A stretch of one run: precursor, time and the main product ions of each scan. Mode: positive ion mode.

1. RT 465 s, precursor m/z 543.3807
543.382, int 100
540.393, int 40
541.454, int 29
245.155, int 23
541.851, int 22
337.118, int 21
331.159, int 19
278.163, int 18
285.157, int 18
109.103, int 18
180.939, int 18
218.995, int 18
262.083, int 18
308.146, int 18
404.130, int 18
476.163, int 18
529.459, int 18
149.131, int 17

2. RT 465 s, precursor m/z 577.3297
240.956, int 100
242.959, int 65
577.335, int 45
409.150, int 41
168.933, int 39
410.145, int 39
170.936, int 39
536.398, int 33
411.140, int 29
142.938, int 24
188.951, int 22
329.120, int 21
575.719, int 21
186.945, int 21
412.161, int 21
535.378, int 20
56.969, int 19
241.971, int 19

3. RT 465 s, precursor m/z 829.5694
755.496, int 100
756.490, int 65
717.432, int 49
757.513, int 49
829.564, int 30
511.340, int 28
773.489, int 28
626.438, int 27
420.192, int 23
160.116, int 23
519.266, int 23
754.495, int 22
182.127, int 21
774.395, int 20
568.416, int 20
547.346, int 19
687.485, int 19
812.576, int 19

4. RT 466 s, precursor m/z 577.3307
240.959, int 100
168.937, int 56
577.328, int 48
409.145, int 43
242.955, int 36
170.936, int 18
537.411, int 18
411.146, int 17
188.939, int 16
145.018, int 15
156.067, int 14
241.954, int 14
362.969, int 14
110.151, int 13
535.439, int 13
174.123, int 13
410.157, int 13
535.384, int 12

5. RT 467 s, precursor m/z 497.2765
497.284, int 100
441.209, int 95
300.148, int 65
269.912, int 57
163.906, int 56
442.202, int 56
82.060, int 54
137.134, int 53
216.059, int 49
249.147, int 49
242.191, int 46
269.232, int 46
426.375, int 46
495.445, int 46
243.146, int 45
297.207, int 45
461.418, int 45
495.274, int 45

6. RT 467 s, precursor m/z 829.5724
755.498, int 100
756.497, int 54
754.491, int 44
773.514, int 42
726.484, int 39
717.423, int 38
716.434, int 34
826.991, int 26
687.437, int 25
758.506, int 24
811.561, int 23
197.114, int 23
664.984, int 23
728.516, int 22
551.343, int 21
654.452, int 21
688.830, int 20
690.445, int 20

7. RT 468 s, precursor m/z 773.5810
773.582, int 100
219.174, int 91
220.176, int 33
771.583, int 18
203.139, int 15
303.171, int 15
305.183, int 13
511.345, int 12
249.127, int 10
455.302, int 9
460.269, int 9
454.310, int 9
770.870, int 9
91.061, int 8
151.050, int 8
455.269, int 8
107.046, int 8
182.974, int 8

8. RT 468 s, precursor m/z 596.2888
596.290, int 100
138.005, int 7
441.212, int 6
497.283, int 5
278.079, int 4
490.826, int 4
537.312, int 4
537.391, int 4
227.179, int 4
413.272, int 4
481.278, int 4
593.472, int 4
201.969, int 4
545.266, int 4
363.170, int 4
140.014, int 4
325.267, int 4
594.588, int 4

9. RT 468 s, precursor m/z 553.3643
550.630, int 100
107.085, int 61
551.416, int 45
69.074, int 38
551.352, int 37
551.657, int 37
77.870, int 36
298.345, int 36
173.137, int 35
177.807, int 35
285.265, int 34
551.306, int 32
205.119, int 31
511.372, int 31
219.086, int 30
203.170, int 29
292.215, int 29
369.210, int 29

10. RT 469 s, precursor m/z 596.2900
596.292, int 100
497.275, int 9
442.225, int 8
309.124, int 6
498.271, int 6
322.205, int 4
163.153, int 4
216.141, int 4
130.074, int 4
325.174, int 4
498.304, int 4
335.122, int 4
133.086, int 4
269.154, int 4
341.345, int 4
122.095, int 4
273.130, int 3
199.148, int 3

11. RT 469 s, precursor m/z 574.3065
240.959, int 100
116.015, int 84
537.308, int 68
361.140, int 57
445.195, int 53
543.269, int 42
347.168, int 31
242.986, int 31
389.132, int 30
203.105, int 29
299.049, int 28
409.149, int 28
143.014, int 23
259.170, int 22
571.454, int 22
305.081, int 22
168.937, int 21
319.012, int 20

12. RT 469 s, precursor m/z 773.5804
773.584, int 100
219.174, int 100
220.176, int 29
771.492, int 12
537.405, int 10
305.190, int 10
263.157, int 9
142.071, int 8
538.432, int 8
97.899, int 8
344.992, int 8
509.332, int 8
184.174, int 8
172.063, int 7
249.126, int 7
76.948, int 7
105.072, int 7
197.128, int 7

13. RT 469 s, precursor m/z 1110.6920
596.292, int 100
597.292, int 37
537.390, int 16
598.293, int 12
497.277, int 6
599.298, int 5
538.393, int 5
595.491, int 4
129.995, int 3
324.094, int 3
596.378, int 3
477.269, int 3
540.318, int 2
599.421, int 2
545.117, int 2
115.111, int 2
360.093, int 2
593.742, int 2

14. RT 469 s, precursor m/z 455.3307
455.332, int 100
133.095, int 23
119.111, int 22
413.292, int 21
109.082, int 21
452.437, int 21
376.000, int 20
431.053, int 20
109.103, int 19
219.177, int 19
243.242, int 19
414.283, int 19
415.310, int 19
144.929, int 18
159.113, int 18
262.115, int 18
158.095, int 18
453.425, int 18

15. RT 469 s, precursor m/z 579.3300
537.308, int 100
240.958, int 66
242.960, int 36
538.312, int 30
170.934, int 26
577.334, int 23
411.144, int 18
159.113, int 15
577.440, int 14
168.938, int 14
222.947, int 12
409.154, int 10
576.373, int 10
579.325, int 10
140.970, int 9
116.011, int 9
188.952, int 9
266.002, int 8

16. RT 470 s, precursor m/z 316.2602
300.230, int 100
316.261, int 75
260.057, int 35
154.013, int 29
286.215, int 22
314.225, int 21
230.152, int 20
262.056, int 20
119.082, int 15
301.235, int 15
162.934, int 15
218.038, int 13
284.324, int 13
300.276, int 13
135.119, int 13
120.040, int 12
231.158, int 12
245.170, int 12

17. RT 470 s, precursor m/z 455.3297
109.099, int 100
186.089, int 75
218.194, int 75
339.016, int 75
121.098, int 73
404.042, int 67
278.989, int 62
387.272, int 62
167.885, int 59
213.934, int 59
224.054, int 59
247.235, int 59
149.124, int 58
185.129, int 58
201.009, int 58
156.094, int 56
177.189, int 56
233.011, int 55

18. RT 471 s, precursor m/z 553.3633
551.324, int 100
551.418, int 72
553.363, int 71
257.230, int 65
193.190, int 56
550.334, int 48
129.981, int 46
225.164, int 46
346.861, int 46
130.074, int 45
245.142, int 45
551.170, int 45
117.960, int 43
393.379, int 42
538.445, int 39
551.843, int 39
127.041, int 38
353.270, int 37

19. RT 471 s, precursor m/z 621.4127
577.323, int 100
240.959, int 86
537.396, int 80
168.941, int 67
579.341, int 65
619.407, int 58
234.963, int 53
618.460, int 50
618.373, int 49
168.923, int 48
409.144, int 47
537.338, int 47
340.361, int 46
242.957, int 44
186.942, int 41
219.006, int 41
164.937, int 41
537.850, int 41

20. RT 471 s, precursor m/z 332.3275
240.269, int 100
171.116, int 65
132.080, int 57
233.093, int 55
150.085, int 54
246.959, int 51
241.265, int 50
185.937, int 45
236.139, int 44
304.165, int 44
109.097, int 40
230.209, int 40
90.096, int 33
207.130, int 33
168.977, int 27
271.176, int 23
91.051, int 15

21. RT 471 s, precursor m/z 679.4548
679.461, int 100
677.429, int 53
537.387, int 51
540.475, int 33
558.070, int 31
623.367, int 30
149.041, int 25
165.139, int 25
333.103, int 25
588.390, int 25
677.466, int 24
162.119, int 24
603.399, int 23
275.180, int 23
150.122, int 22
538.418, int 22
638.340, int 22
675.452, int 21

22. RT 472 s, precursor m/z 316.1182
260.056, int 100
154.014, int 44
119.086, int 43
135.082, int 36
126.009, int 34
99.001, int 31
197.082, int 31
262.052, int 30
300.086, int 27
301.238, int 25
141.018, int 24
300.231, int 23
218.088, int 21
136.115, int 21
148.114, int 19
244.170, int 19
154.062, int 19
189.038, int 19

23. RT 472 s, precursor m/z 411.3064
411.308, int 100
147.082, int 43
237.217, int 42
353.233, int 42
68.095, int 40
179.088, int 40
395.308, int 40
190.011, int 38
208.031, int 34
311.168, int 34
398.281, int 32
299.052, int 30
109.101, int 29
354.364, int 29
280.218, int 27
197.010, int 25
357.019, int 25
371.149, int 24

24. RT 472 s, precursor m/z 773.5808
219.177, int 100
537.389, int 39
248.131, int 34
209.080, int 32
359.042, int 31
247.047, int 30
108.082, int 29
769.539, int 29
771.460, int 29
330.214, int 29
488.342, int 29
607.155, int 28
484.054, int 27
691.452, int 27
243.211, int 27
714.575, int 27
770.515, int 26
771.587, int 26

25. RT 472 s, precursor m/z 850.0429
537.392, int 100
808.003, int 62
539.400, int 61
538.396, int 59
130.952, int 53
245.944, int 50
54.969, int 47
63.887, int 46
319.044, int 43
439.987, int 40
338.104, int 39
378.881, int 39
100.065, int 38
184.880, int 38
335.188, int 38
368.370, int 38
542.439, int 38
313.197, int 37

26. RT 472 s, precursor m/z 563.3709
563.376, int 100
561.389, int 36
560.380, int 27
263.224, int 24
281.031, int 22
440.242, int 21
183.125, int 19
283.295, int 18
139.036, int 18
259.187, int 17
383.334, int 17
335.250, int 17
307.740, int 16
378.288, int 16
380.289, int 16
251.169, int 15
353.020, int 15
91.063, int 15

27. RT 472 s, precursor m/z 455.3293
258.995, int 100
401.825, int 98
234.192, int 89
167.926, int 82
147.111, int 81
190.006, int 79
317.045, int 77
55.992, int 76
102.092, int 76
206.046, int 76
452.420, int 76
131.055, int 69
176.088, int 69
292.725, int 69
342.302, int 69
372.041, int 69
413.976, int 69
452.149, int 69

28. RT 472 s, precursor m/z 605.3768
537.395, int 100
603.429, int 48
538.397, int 45
506.744, int 30
105.072, int 29
351.880, int 26
539.384, int 24
192.179, int 23
603.340, int 23
221.011, int 23
303.322, int 23
198.971, int 22
519.254, int 22
605.378, int 22
551.320, int 20
568.458, int 20
319.186, int 20
427.309, int 20

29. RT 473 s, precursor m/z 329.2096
144.936, int 100
172.933, int 84
136.932, int 73
245.018, int 73
116.927, int 63
271.120, int 61
142.078, int 58
186.127, int 58
312.789, int 53
204.025, int 52
181.065, int 50
196.960, int 50
167.061, int 49
184.950, int 49
259.181, int 48
128.960, int 47
204.853, int 47
90.915, int 45

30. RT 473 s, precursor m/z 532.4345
143.016, int 100
104.999, int 58
144.018, int 50
161.028, int 40
529.442, int 36
115.021, int 34
106.003, int 25
369.205, int 24
530.456, int 20
255.203, int 20
137.982, int 18
329.325, int 18
111.118, int 17
122.090, int 16
89.977, int 16
95.087, int 16
121.102, int 16
133.030, int 16

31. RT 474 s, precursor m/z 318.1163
316.259, int 100
300.232, int 52
301.234, int 20
287.221, int 12
285.202, int 8
214.117, int 8
174.126, int 7
286.211, int 7
231.169, int 6
179.923, int 6
132.054, int 6
215.272, int 6
154.020, int 6
260.204, int 6
172.026, int 6
259.190, int 6
283.844, int 6
83.027, int 6

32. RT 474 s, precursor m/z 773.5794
773.587, int 100
219.173, int 95
220.176, int 19
537.399, int 17
163.112, int 16
221.176, int 15
303.163, int 15
453.266, int 12
108.079, int 10
548.160, int 9
314.103, int 8
625.212, int 8
115.072, int 8
141.062, int 8
305.188, int 8
351.223, int 8
667.408, int 8
159.128, int 8

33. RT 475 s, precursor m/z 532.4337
143.015, int 100
104.998, int 35
161.023, int 20
106.994, int 17
115.021, int 16
494.692, int 14
108.088, int 14
312.169, int 14
355.364, int 13
161.138, int 13
215.185, int 13
351.368, int 13
235.044, int 13
119.008, int 12
220.198, int 12
529.289, int 12
162.038, int 11
179.080, int 11

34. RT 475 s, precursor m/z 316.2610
316.261, int 100
300.231, int 69
301.238, int 25
286.211, int 13
232.167, int 9
202.115, int 9
110.969, int 7
260.073, int 7
230.153, int 7
217.149, int 6
146.932, int 6
228.139, int 6
94.895, int 6
102.912, int 6
216.132, int 6
156.074, int 6
302.179, int 6
302.248, int 6

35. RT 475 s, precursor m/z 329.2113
180.949, int 100
162.933, int 64
208.976, int 63
116.928, int 62
166.932, int 62
146.944, int 51
135.950, int 49
252.966, int 48
220.970, int 47
46.015, int 45
128.985, int 45
164.942, int 45
327.283, int 44
161.006, int 43
220.919, int 43
106.990, int 42
182.942, int 42
128.966, int 40

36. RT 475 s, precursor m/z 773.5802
773.585, int 100
219.173, int 96
220.181, int 20
203.143, int 13
537.390, int 12
455.300, int 11
163.110, int 11
213.149, int 11
122.859, int 11
343.957, int 11
348.245, int 11
295.210, int 10
468.241, int 10
167.797, int 10
280.094, int 10
99.082, int 10
301.114, int 10
303.168, int 10

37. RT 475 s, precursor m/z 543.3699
540.402, int 100
541.404, int 75
541.440, int 75
543.375, int 75
204.964, int 74
162.937, int 52
121.099, int 51
452.220, int 45
107.086, int 45
123.114, int 45
172.951, int 41
347.291, int 41
261.050, int 39
245.016, int 38
424.335, int 38
127.113, int 38
216.991, int 38
259.025, int 38

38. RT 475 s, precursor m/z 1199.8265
537.393, int 100
538.395, int 40
685.430, int 16
686.439, int 15
539.390, int 10
1197.736, int 6
540.394, int 6
219.175, int 5
687.421, int 4
541.396, int 4
688.453, int 4
619.368, int 3
1197.819, int 3
273.936, int 3
220.173, int 3
471.088, int 3
534.296, int 3
223.218, int 3

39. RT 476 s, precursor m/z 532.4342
143.016, int 100
104.999, int 48
115.022, int 27
144.028, int 24
161.025, int 24
144.011, int 14
369.186, int 14
529.403, int 13
64.057, int 10
109.099, int 10
123.008, int 10
111.117, int 9
150.134, int 9
462.872, int 9
189.158, int 9
108.126, int 9
222.142, int 9
363.804, int 9

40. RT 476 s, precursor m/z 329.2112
162.939, int 100
202.963, int 98
116.928, int 85
180.947, int 83
299.217, int 62
208.976, int 54
226.120, int 50
134.937, int 49
102.918, int 48
160.003, int 46
183.961, int 46
136.933, int 44
181.049, int 44
182.025, int 44
144.938, int 42
121.100, int 42
165.920, int 42
166.930, int 42

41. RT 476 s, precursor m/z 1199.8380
537.392, int 100
538.396, int 39
685.434, int 15
539.391, int 11
686.436, int 6
540.394, int 5
369.195, int 3
683.405, int 3
687.428, int 2
259.164, int 2
537.770, int 2
647.525, int 2

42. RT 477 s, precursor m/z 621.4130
240.956, int 100
242.954, int 55
621.413, int 42
579.325, int 35
409.141, int 34
578.335, int 28
168.933, int 21
241.960, int 21
244.952, int 18
619.403, int 15
243.960, int 12
186.948, int 11
577.324, int 11
619.369, int 11
579.456, int 11
411.142, int 10
410.142, int 10
413.136, int 10

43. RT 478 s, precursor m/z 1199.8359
537.392, int 100
538.395, int 40
685.425, int 15
539.395, int 14
686.429, int 14
687.433, int 5
219.171, int 4
688.444, int 3
540.397, int 3
538.329, int 3
683.425, int 3
663.436, int 3
415.155, int 2
470.906, int 2
78.109, int 2
490.195, int 2
703.391, int 2
368.312, int 2

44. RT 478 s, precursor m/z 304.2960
212.235, int 100
129.077, int 37
304.295, int 37
91.068, int 34
210.051, int 30
91.056, int 28
147.014, int 26
197.069, int 24
105.066, int 22
213.230, int 22
248.093, int 22
162.941, int 21
178.090, int 21
146.942, int 19
185.110, int 18
290.146, int 16

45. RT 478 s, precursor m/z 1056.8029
537.393, int 100
538.396, int 98
539.394, int 52
540.395, int 17
541.396, int 3
543.370, int 2
544.368, int 2

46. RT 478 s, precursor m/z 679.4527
679.457, int 100
677.467, int 71
677.434, int 58
343.065, int 38
528.291, int 34
554.853, int 33
567.343, int 33
70.884, int 32
455.198, int 30
453.173, int 29
337.100, int 29
648.330, int 29
265.126, int 28
624.361, int 28
509.291, int 27
177.051, int 26
542.387, int 26
663.453, int 26

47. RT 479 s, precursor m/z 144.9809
121.964, int 100
57.012, int 64
131.954, int 56
103.955, int 55
143.069, int 48
102.864, int 43
105.957, int 42

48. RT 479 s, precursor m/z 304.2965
212.235, int 100
304.297, int 35
91.053, int 30
203.165, int 28
91.068, int 28
204.131, int 27
286.217, int 27
233.142, int 26
126.978, int 25
108.912, int 23
287.127, int 23
259.118, int 22
96.082, int 22
145.080, int 22
302.238, int 22
116.005, int 21
162.937, int 21
169.014, int 21

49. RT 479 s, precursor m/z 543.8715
162.931, int 100
234.959, int 77
180.949, int 63
331.118, int 59
116.931, int 57
134.941, int 54
259.016, int 49
541.448, int 49
540.385, int 48
216.978, int 43
275.275, int 43
541.495, int 41
191.006, int 40
317.077, int 40
204.966, int 39
291.056, int 39
330.099, int 39
403.137, int 39

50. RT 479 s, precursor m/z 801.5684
543.376, int 100
749.361, int 59
459.276, int 46
544.870, int 43
544.366, int 41
680.331, int 40
543.876, int 38
677.337, int 37
459.777, int 33
753.347, int 30
329.105, int 29
509.150, int 29
750.359, int 27
545.875, int 27
537.389, int 26
752.362, int 25
460.273, int 24
218.975, int 23

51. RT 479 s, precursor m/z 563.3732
563.380, int 100
561.383, int 26
561.370, int 21
561.320, int 16
342.335, int 15
146.171, int 13
328.975, int 13
123.115, int 13
159.115, int 12
292.286, int 12
479.467, int 12
197.077, int 12
274.084, int 12
329.199, int 12
314.100, int 12
346.354, int 12
523.267, int 12
560.372, int 12

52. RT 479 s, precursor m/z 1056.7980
537.393, int 100
538.396, int 97
539.396, int 47
540.395, int 15
541.397, int 2

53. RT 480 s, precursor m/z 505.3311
505.330, int 100
243.183, int 26
123.118, int 24
138.136, int 24
118.066, int 23
134.100, int 22
163.145, int 21
303.239, int 20
270.108, int 20
484.492, int 20
175.147, int 20
234.073, int 20
393.186, int 20
337.104, int 19
147.111, int 18
108.087, int 18
301.142, int 18
311.291, int 18

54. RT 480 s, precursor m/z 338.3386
256.260, int 100
338.337, int 43
194.113, int 25
240.151, int 24
308.244, int 24
105.070, int 23
135.126, int 23
257.267, int 23
114.090, int 22
98.108, int 20
102.095, int 20
111.085, int 18
196.109, int 18
213.129, int 17
233.106, int 17
266.272, int 17
322.131, int 16
308.220, int 16

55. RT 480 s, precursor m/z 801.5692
545.369, int 100
543.366, int 84
544.367, int 74
749.365, int 65
543.876, int 57
538.395, int 56
544.873, int 52
509.145, int 51
352.187, int 43
751.359, int 36
236.947, int 35
340.964, int 34
537.387, int 34
218.999, int 33
375.191, int 33
677.321, int 33
216.979, int 33
459.277, int 33

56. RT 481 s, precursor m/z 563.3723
563.377, int 100
560.385, int 35
310.306, int 34
561.393, int 32
371.238, int 27
122.092, int 23
180.971, int 22
190.168, int 22
93.944, int 21
120.899, int 21
521.369, int 20
189.165, int 20
401.415, int 19
109.101, int 19
369.204, int 19
181.167, int 19
503.426, int 18
249.252, int 18

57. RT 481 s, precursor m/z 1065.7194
551.327, int 100
537.392, int 63
554.351, int 45
553.347, int 39
552.325, int 38
538.394, int 31
554.397, int 30
552.418, int 25
553.437, int 24
555.388, int 21
539.394, int 20
535.440, int 18
314.192, int 18
538.493, int 18
535.509, int 17
104.998, int 16
143.013, int 16
301.215, int 16

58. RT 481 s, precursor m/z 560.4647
523.388, int 100
557.410, int 100
213.085, int 92
387.238, int 85
505.277, int 85
149.971, int 82
165.083, int 82
191.174, int 78
403.275, int 78
157.146, int 77
334.246, int 75
473.425, int 75
284.241, int 73
401.315, int 73
550.438, int 73
303.153, int 70
539.560, int 70
131.084, int 68

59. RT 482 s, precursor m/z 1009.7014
537.395, int 100
538.397, int 38
495.299, int 37
539.394, int 11
496.300, int 11
540.400, int 3
497.305, int 2

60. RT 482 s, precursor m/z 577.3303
240.960, int 100
242.953, int 52
168.941, int 41
411.144, int 29
108.079, int 28
575.381, int 21
198.940, int 20
222.949, int 19
535.383, int 18
537.246, int 18
186.084, int 16
402.711, int 16
169.929, int 16
409.143, int 16
107.069, int 16
574.479, int 16
157.108, int 16
357.274, int 16

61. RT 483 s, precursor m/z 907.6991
537.393, int 100
538.396, int 25
393.296, int 11
539.391, int 8
394.298, int 3

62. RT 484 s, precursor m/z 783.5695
393.295, int 100
413.261, int 74
394.302, int 43
414.265, int 30
122.096, int 19
301.138, int 17
781.507, int 15
123.094, int 10
395.300, int 10
780.531, int 8
124.943, int 8
552.333, int 8
558.329, int 8
267.153, int 8
518.469, int 7
201.975, int 7
231.004, int 7
277.724, int 7

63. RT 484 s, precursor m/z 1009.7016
537.393, int 100
538.397, int 38
495.298, int 36
539.394, int 13
496.298, int 11
497.314, int 8
537.471, int 8
540.398, int 7
329.208, int 5
58.004, int 5
497.415, int 4
315.124, int 4
399.983, int 4
537.333, int 4
66.035, int 4
979.142, int 4
441.224, int 4
457.774, int 4

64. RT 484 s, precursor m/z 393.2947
149.022, int 100
150.027, int 30
203.145, int 17
166.072, int 15
94.123, int 15
145.102, int 15
133.102, int 14
243.208, int 14
118.068, int 14
121.027, int 14
146.101, int 14
187.152, int 13
167.037, int 13
198.129, int 13
250.157, int 13
161.135, int 13
306.224, int 12
391.193, int 12

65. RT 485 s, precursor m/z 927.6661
537.392, int 100
538.396, int 37
413.260, int 10
539.395, int 10
540.388, int 4
171.007, int 4
414.261, int 3
536.379, int 3
537.223, int 3
749.358, int 3
124.079, int 2
189.016, int 2
322.931, int 2
926.149, int 2
537.502, int 2
635.362, int 2
301.132, int 2
409.304, int 2

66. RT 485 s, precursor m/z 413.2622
254.120, int 100
109.097, int 97
93.072, int 95
95.091, int 95
411.330, int 95
139.109, int 88
120.086, int 73
232.277, int 73
90.962, int 72
266.207, int 72
91.049, int 70
133.097, int 70
151.114, int 70
184.112, int 68
145.100, int 67
162.137, int 67
369.246, int 67
204.105, int 65

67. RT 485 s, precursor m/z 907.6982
537.393, int 100
538.404, int 51
539.387, int 25
393.296, int 21
905.603, int 18
517.449, int 17
242.110, int 17
133.095, int 15
471.296, int 15
397.380, int 14
175.139, int 14
537.587, int 14
482.304, int 13
578.410, int 13
105.001, int 13
337.839, int 13
226.960, int 13
249.132, int 13

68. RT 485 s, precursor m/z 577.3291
240.956, int 100
242.959, int 90
409.138, int 62
170.933, int 58
575.377, int 38
168.938, int 29
147.092, int 28
132.089, int 27
222.955, int 27
186.947, int 26
219.213, int 26
162.120, int 25
410.168, int 25
269.161, int 25
63.057, int 23
460.111, int 23
159.112, int 23
198.932, int 23

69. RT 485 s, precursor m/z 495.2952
239.186, int 100
120.086, int 90
493.301, int 87
161.135, int 81
451.299, int 77
270.171, int 72
128.125, int 71
151.097, int 70
158.090, int 70
338.674, int 70
147.116, int 68
253.816, int 64
173.103, int 62
324.187, int 62
181.105, int 61
360.176, int 61
95.087, int 57
143.865, int 57

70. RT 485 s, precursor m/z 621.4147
242.957, int 100
240.958, int 83
578.340, int 63
621.419, int 61
411.145, int 53
577.333, int 49
168.938, int 48
409.141, int 39
579.328, int 35
331.098, int 22
580.336, int 22
619.426, int 19
410.141, int 17
412.134, int 16
435.029, int 14
562.278, int 14
102.092, int 14
186.944, int 14

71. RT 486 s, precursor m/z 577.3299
122.097, int 100
240.956, int 55
242.954, int 24
411.143, int 24
170.933, int 19
577.329, int 19
123.090, int 18
194.959, int 18
168.934, int 16
188.949, int 14
107.071, int 14
409.149, int 14
575.339, int 13
535.385, int 12
410.150, int 12
537.407, int 11
98.122, int 11
412.141, int 10

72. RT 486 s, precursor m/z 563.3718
563.373, int 100
108.079, int 69
561.319, int 26
109.082, int 24
561.380, int 22
161.135, int 20
524.311, int 19
248.131, int 18
109.109, int 17
534.238, int 17
519.405, int 16
245.127, int 16
308.240, int 16
160.111, int 16
219.004, int 16
369.216, int 16
101.079, int 15
123.113, int 15

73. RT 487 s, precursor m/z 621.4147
242.958, int 100
240.959, int 78
621.412, int 41
579.337, int 39
168.937, int 38
577.333, int 34
578.336, int 34
409.142, int 29
241.964, int 23
580.339, int 23
537.391, int 20
186.949, int 16
619.410, int 15
161.103, int 13
170.934, int 13
412.143, int 12
410.154, int 11
347.174, int 11

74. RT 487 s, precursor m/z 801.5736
544.376, int 100
749.343, int 95
543.880, int 85
537.393, int 80
459.276, int 77
341.264, int 73
751.355, int 66
220.974, int 64
348.171, int 58
749.369, int 58
252.967, int 54
543.374, int 54
331.111, int 53
509.156, int 53
219.000, int 52
291.124, int 52
678.347, int 44
512.749, int 43

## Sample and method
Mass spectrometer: maXis
Study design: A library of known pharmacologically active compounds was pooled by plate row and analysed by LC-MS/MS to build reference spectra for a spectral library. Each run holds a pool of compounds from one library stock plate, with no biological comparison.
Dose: 10 µM
Extract: methanol
Run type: standard
Dataset: NIH Pharmacologically Active Library
Accession: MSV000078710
